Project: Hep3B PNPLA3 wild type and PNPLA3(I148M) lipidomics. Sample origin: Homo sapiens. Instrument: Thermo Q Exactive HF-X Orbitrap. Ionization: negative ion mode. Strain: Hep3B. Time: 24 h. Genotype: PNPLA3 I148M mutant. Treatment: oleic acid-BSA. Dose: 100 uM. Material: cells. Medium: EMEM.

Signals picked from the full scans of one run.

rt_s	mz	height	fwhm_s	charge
912	414.8892	5.4e4	5	-
912	283.1915	5.1e4	14	-
912	457.3884	4.3e4	13	-
912	465.4309	4.3e4	12	-
912	309.1710	3.7e4	13	-
913	495.4782	3.5e5	12	1
913	509.4937	3.1e5	11	1
913	232.9863	3.0e5	13	-
913	395.3891	2.9e5	6	1
913	439.4155	2.8e5	11	1
913	481.3321	2.7e5	12	1
913	709.6465	2.4e5	11	1
913	523.5094	2.2e5	10	1
913	581.5267	2.1e5	12	1
913	304.9138	2.0e5	9	-
913	425.4000	1.9e5	11	1
913	743.5950	1.6e5	10	1
913	537.5250	1.6e5	12	1
913	551.5408	1.3e5	11	1
913	411.3843	1.2e5	13	1
913	754.5759	1.2e5	8	1
913	206.9722	1.2e5	153	-
913	336.9413	9.0e4	8	-
913	372.9013	8.8e4	8	-
913	283.2641	8.5e4	10	-
913	255.2327	7.2e4	10	-
913	400.9090	7.2e4	9	-
913	1007.8974	6.9e4	12	1
913	297.2433	6.8e4	13	-
913	757.6467	6.8e4	11	-
913	455.4105	6.1e4	13	-
913	462.8797	5.8e4	7	-
913	488.8935	5.8e4	7	-
913	685.5887	5.8e4	10	1
913	493.4627	5.7e4	11	-
913	650.8684	5.6e4	10	-
913	898.5790	5.1e4	15	-
913	267.0098	5.1e4	12	-
913	530.8673	5.0e4	7	-
913	761.6052	4.9e4	11	-
913	271.1914	4.7e4	12	-
913	618.8516	4.4e4	12	-
913	312.1719	4.3e4	21	-
913	247.8195	4.3e4	12	-
913	751.5737	4.1e4	5	-
913	795.4113	3.9e4	5	-
913	436.9487	3.7e4	9	-
913	1286.0730	3.2e5	5	1
913	655.5076	2.7e5	6	1
913	228.9054	2.7e5	36	-
913	446.9056	2.6e5	9	-
913	264.9343	2.6e5	11	-
913	226.9655	2.5e5	10	-
913	701.5839	2.2e5	11	1
913	362.9411	2.0e5	7	-
913	452.9226	2.0e5	10	-
913	514.8929	1.7e5	10	-
913	294.9527	1.5e5	10	-
913	236.1051	1.4e5	12	-
913	708.5470	1.4e5	7	-
913	277.1444	1.2e5	10	-
913	473.2824	1.2e5	15	-
913	397.3685	1.2e5	12	1
913	300.9742	1.0e5	8	-
913	440.8883	9.9e4	7	2
913	666.5142	9.9e4	6	-
913	511.4730	9.9e4	12	1
913	203.0597	9.7e4	82	-
913	404.9290	9.3e4	9	-
913	297.1528	9.1e4	44	-
913	727.5997	8.7e4	5	1
913	846.6694	7.9e4	16	-
913	214.3985	7.8e4	13	-
913	332.9218	7.7e4	10	-
913	528.4695	7.7e4	13	-
913	611.5625	7.1e4	13	1
913	299.2590	6.9e4	12	-
913	814.6425	6.7e4	10	1
913	579.5720	6.7e4	10	-
913	468.8965	6.7e4	10	-
913	706.5990	6.6e4	6	-
913	409.3110	6.6e4	12	-
913	394.8919	6.6e4	8	-
913	733.5228	6.4e4	6	-
913	398.9120	6.4e4	6	-
913	430.9291	6.2e4	8	-
913	588.8975	6.0e4	11	-
913	550.8638	6.0e4	7	-
913	383.3530	5.9e4	12	-
913	797.4120	5.8e4	5	-
913	773.6415	5.7e4	11	-
913	334.9971	5.7e4	7	-
913	556.8806	5.6e4	9	-
913	482.8764	5.1e4	9	-
913	479.4468	4.8e4	10	-
913	567.5361	4.7e4	13	-
913	215.1284	4.5e4	17	-
913	326.9045	4.5e4	5	-
913	525.4896	4.4e4	13	-
913	536.8839	4.4e4	11	-
913	437.4361	4.4e4	7	-
913	1340.0694	4.3e4	4	1
913	521.4936	4.2e4	13	-
913	534.8869	4.2e4	12	-
913	402.9845	3.9e4	10	-
913	464.9547	3.9e4	6	-
913	423.4203	3.8e4	9	-
913	229.9054	3.7e4	12	-
914	520.9099	1.9e5	11	-
914	906.6345	1.6e5	6	1
914	499.4352	1.5e5	14	1
914	368.9613	1.3e5	12	-
914	765.5692	1.2e5	6	1
914	1314.0648	1.1e5	5	1
914	288.9364	1.1e5	11	-
914	582.8801	7.9e4	10	-
914	508.8758	7.1e4	8	-
914	329.2332	6.0e4	12	-
914	527.3376	5.7e4	12	-
914	348.9541	5.5e4	30	-
914	311.2228	5.2e4	13	-
914	285.9084	5.2e4	11	-
914	462.3225	4.8e4	14	-
914	367.9065	4.3e4	14	-
914	576.8634	4.0e4	12	-
914	498.9175	3.7e4	8	-
915	702.5448	2.5e5	9	1
915	1084.7129	8.7e4	6	1
915	970.7190	8.6e4	5	1
915	249.0293	7.8e4	11	-
915	248.8853	7.1e4	5	-
915	1395.8704	6.1e4	6	1
915	593.5877	4.6e4	10	-
915	469.4528	4.1e4	9	-
915	286.0267	4.0e4	12	-
915	679.5078	3.8e4	4	-
915	723.6260	3.8e4	12	-
916	239.0922	7.7e4	16	-
916	826.5589	7.6e4	12	1
916	872.6370	6.9e4	25	-
916	849.6230	5.8e4	12	-
916	556.5012	5.4e4	13	-
916	274.9767	4.9e4	20	-
916	916.6538	4.7e4	6	-
916	265.1478	4.7e4	14	-
916	250.1088	4.1e4	14	-
916	803.5663	4.1e4	7	-
917	596.5629	1.0e5	4	1
917	864.5746	8.9e4	8	1
917	1208.7897	4.2e4	6	-
917	857.6099	3.8e4	24	-
918	777.5339	6.3e4	8	-
919	1068.6872	1.3e5	7	1
919	796.5500	4.6e4	11	-
919	1187.7513	4.2e4	15	-
920	768.5975	4.2e4	5	-
920	861.6356	3.9e4	10	1
920	824.6620	1.0e5	7	1
921	1032.7206	1.2e5	6	1
921	938.6555	8.4e4	6	1
921	820.5891	6.6e4	4	1
921	430.0690	4.6e4	42	-
922	869.6791	1.1e5	21	-
922	1078.7078	7.7e4	7	1
923	846.6237	2.7e5	32	-
926	271.0160	2.4e5	24	-
926	678.5489	8.5e4	66	-
926	910.6543	7.0e4	33	-
927	847.6266	1.3e5	28	-
927	886.6379	4.6e4	19	-
928	762.6013	1.9e5	83	1
928	1255.7711	1.1e5	6	1
928	1132.7735	5.6e4	8	-
928	825.6331	5.0e4	7	-
928	1058.6982	4.9e4	6	1
928	812.5853	4.7e4	21	-
928	944.7045	4.4e4	7	1
928	650.5173	4.1e4	20	-
929	990.7103	3.7e5	6	1
929	222.8778	1.4e5	31	-
929	1246.7657	1.3e5	6	1
929	846.5633	1.1e5	6	1
929	719.5874	7.6e4	25	1
929	914.5505	5.3e4	7	-
930	808.5867	2.1e5	7	1
930	681.5795	2.0e5	7	1
930	840.6580	1.0e5	7	1
930	820.6081	8.3e4	44	1
930	218.8775	5.0e4	21	-
931	678.6043	3.7e5	6	1
931	1369.8565	3.4e5	8	1
931	654.5601	2.7e5	6	-
931	212.9104	1.8e5	42	-
931	618.5827	1.5e5	6	1
931	1331.8178	1.4e5	6	1
931	1437.8438	6.5e4	7	1
931	704.5597	3.8e4	8	-
932	860.5899	8.6e4	22	-
932	656.5606	8.5e4	10	1
932	790.5973	6.8e4	22	1
932	227.9815	4.5e4	18	-
932	1044.8569	4.5e4	22	-
932	958.6272	3.9e4	6	1
933	622.5780	1.8e5	6	1
933	690.5659	1.7e5	6	1
933	848.6192	1.4e5	8	1
933	1182.7757	5.8e4	4	-
933	1401.8821	4.6e4	7	1
933	868.6061	3.7e4	16	1
933	329.0325	2.2e5	44	-
933	241.9960	9.2e4	12	-
933	730.5766	7.4e4	11	1
933	839.6183	4.8e4	21	-
934	628.5443	1.8e5	6	1
934	655.5636	1.4e5	10	-
934	300.0965	1.2e5	27	-
934	752.5512	4.9e4	6	1
934	244.9005	4.7e4	39	-
935	823.6059	8.5e4	11	1
936	1425.8814	5.7e4	6	1
937	866.6287	1.2e5	14	-
937	979.6350	4.3e4	6	-
938	845.6698	2.5e5	12	-
938	1192.7934	1.8e5	6	1
938	816.6125	1.5e5	25	-
938	940.6044	7.1e4	7	-
939	1016.7259	2.8e5	5	1
939	1154.7781	1.4e5	6	1
939	685.5061	5.3e4	26	-
940	769.6235	2.9e5	7	1
940	867.6326	1.0e5	7	-
940	777.5476	3.9e4	20	-
940	228.9938	3.8e4	5	-
941	892.6441	3.0e5	19	1
941	776.6412	1.5e5	6	-
941	990.6450	9.6e4	7	-
941	912.6500	8.3e4	12	-
941	810.6012	8.1e4	6	-
941	407.1685	8.0e4	10	-
941	846.6736	6.8e4	10	-
941	690.9351	6.6e4	5	-
941	690.2597	6.4e4	4	-
941	486.9967	4.3e4	42	-
942	764.6031	2.7e5	7	1
942	214.3999	1.4e5	13	-
942	720.5772	1.4e5	5	1
942	513.4513	7.0e4	22	-
942	754.5770	6.7e4	5	-
942	455.4106	6.4e4	15	-
942	685.3432	4.7e4	5	-
942	674.4841	4.7e4	22	-
943	808.6673	2.8e5	6	1
943	652.5890	2.1e5	5	1
943	696.6147	2.0e5	8	1
943	592.5677	1.3e5	7	-
943	215.0922	6.0e4	6	-
943	1008.9006	5.4e4	10	-
943	311.2228	5.4e4	10	-
944	778.6382	1.3e5	18	-
944	1129.6245	1.3e5	16	-
944	1668.3504	1.1e5	4	-
944	871.6623	9.2e4	5	-
944	1009.6249	7.6e4	15	1
944	1806.3252	6.6e4	8	-
944	302.8287	6.0e4	19	-
944	1192.5981	6.0e4	6	-
944	1061.6375	2.8e5	20	1
944	701.5843	2.2e5	24	1
944	941.6380	1.6e5	15	1
944	649.5134	1.4e5	43	-
944	858.1343	1.4e5	6	1
944	1123.6087	1.4e5	11	-
944	909.6892	1.3e5	10	1
944	849.6468	9.7e4	10	-
944	628.5445	8.1e4	4	-
944	829.5926	7.1e4	9	-
944	214.6698	5.9e4	12	-
944	841.6248	5.8e4	20	-
944	977.6767	5.6e4	7	-
945	293.1758	3.5e5	36	-
945	1095.8537	3.2e5	11	1
945	693.6518	2.7e5	9	1
945	769.5713	2.1e5	36	-
945	874.6670	1.7e5	14	1
945	1738.3361	1.5e5	8	1
945	811.5816	1.5e5	22	1
945	610.5611	1.4e5	10	-
945	796.5875	1.2e5	7	-
945	744.5971	9.2e4	11	-
945	1077.6099	9.0e4	7	-
945	795.5891	8.2e4	13	-
945	1075.8857	7.7e4	5	1
945	791.6107	6.0e4	9	-
945	214.6750	6.0e4	8	-
945	530.3101	4.7e4	13	-
946	709.6464	3.5e5	14	1
946	777.6352	3.5e5	29	-
946	1670.3516	3.4e5	9	1
946	677.5450	2.3e5	66	-
946	971.6565	1.7e5	13	1
946	761.6395	1.5e5	12	1
946	743.5949	1.1e5	18	-
946	214.4248	1.1e5	12	-
946	214.4187	8.8e4	13	-
946	1130.6297	7.5e4	12	-
946	485.4199	7.0e4	20	-
946	539.5045	6.7e4	11	-
946	916.6377	5.4e4	9	-
946	760.5136	4.6e4	42	-
947	847.6480	3.0e5	11	1
947	792.6133	2.7e5	20	-
947	857.5777	2.5e5	14	1
947	988.6366	2.5e5	11	-
947	1055.6204	2.5e5	13	1
947	731.6216	1.8e5	15	-
947	943.7122	1.1e5	12	-
947	1585.2646	7.8e4	9	1
947	333.0952	4.0e4	8	-
948	747.6165	2.8e5	22	1
948	481.3321	1.8e5	19	1
948	1612.2792	1.7e5	8	-
948	473.2822	1.5e5	15	-
948	581.5268	1.4e5	36	-
948	1007.8982	1.1e5	13	-
948	236.1051	8.0e4	20	-
948	996.5502	6.3e4	5	-
948	313.2385	5.7e4	23	-
949	840.5734	3.1e5	10	1
949	983.8404	1.4e5	6	1
949	865.0399	1.2e5	11	-
949	850.4058	1.2e5	13	-
949	915.6350	9.3e4	16	-
949	1191.5935	8.8e4	10	-
949	221.1544	8.1e4	22	-
949	1051.8269	8.1e4	8	-
949	556.5008	7.0e4	11	-
949	1039.6437	6.6e4	14	-
949	912.5883	6.5e4	9	-
949	1807.3273	6.3e4	7	-
949	711.6532	6.1e4	12	-
949	302.8338	4.5e4	6	-
949	527.3376	4.4e4	10	-
950	934.5774	2.2e5	8	1
950	928.5611	1.4e5	8	-
950	214.3972	1.4e5	20	-
950	1002.5636	7.6e4	4	-
950	462.3224	7.5e4	18	-
950	926.6128	7.1e4	19	-
950	1680.2696	6.7e4	4	-
950	757.6466	6.1e4	16	-
950	870.6671	5.5e4	9	-
950	440.4191	4.7e4	14	-
950	329.2332	3.9e4	37	-
951	1611.2772	1.5e5	8	-
951	1399.8666	1.3e5	6	1
951	294.1792	8.8e4	16	-
951	908.5623	8.0e4	18	-
951	611.5623	6.9e4	19	-
951	914.5921	6.7e4	5	-
951	851.3927	5.8e4	12	-
951	771.5762	5.7e4	9	-
951	582.5299	5.5e4	25	-
951	211.0971	5.4e4	28	-
951	269.1314	3.9e4	10	-
951	856.5552	3.8e4	4	-
951	1234.7648	1.0e5	6	1
951	595.3247	4.9e4	8	-
951	858.2280	4.0e4	9	-
953	1409.8877	3.2e5	6	1
953	691.5678	1.8e5	7	1
953	738.5865	1.2e5	8	-
953	670.5999	7.5e4	5	-
953	727.5992	6.2e4	22	1
953	716.6174	4.6e4	21	-
953	239.1287	4.2e4	28	-
953	584.5326	3.8e4	9	-
953	618.5827	2.8e5	6	1
953	818.6293	1.9e5	15	1
953	654.5603	1.9e5	6	1
953	367.2644	8.1e4	9	-
953	239.0922	7.1e4	35	-
953	242.1758	5.2e4	11	-
953	474.2858	4.6e4	16	-
954	681.5788	1.8e5	6	1
954	1198.8040	1.2e5	5	1
954	782.6520	1.2e5	5	1
954	778.5621	1.1e5	10	1
954	1197.6114	6.1e4	16	-
954	880.6880	5.8e4	4	-
955	825.6223	2.3e5	12	-
955	746.5712	1.9e5	8	1
955	666.5098	6.9e4	34	-
955	674.4845	4.3e4	20	-
955	814.5620	4.2e4	10	-
955	873.6300	4.2e4	11	-
956	1222.8035	1.9e5	5	1
956	892.6043	7.2e4	9	-
956	766.5389	4.7e4	25	-
956	796.5897	4.7e4	13	-
956	571.4769	4.2e4	8	-
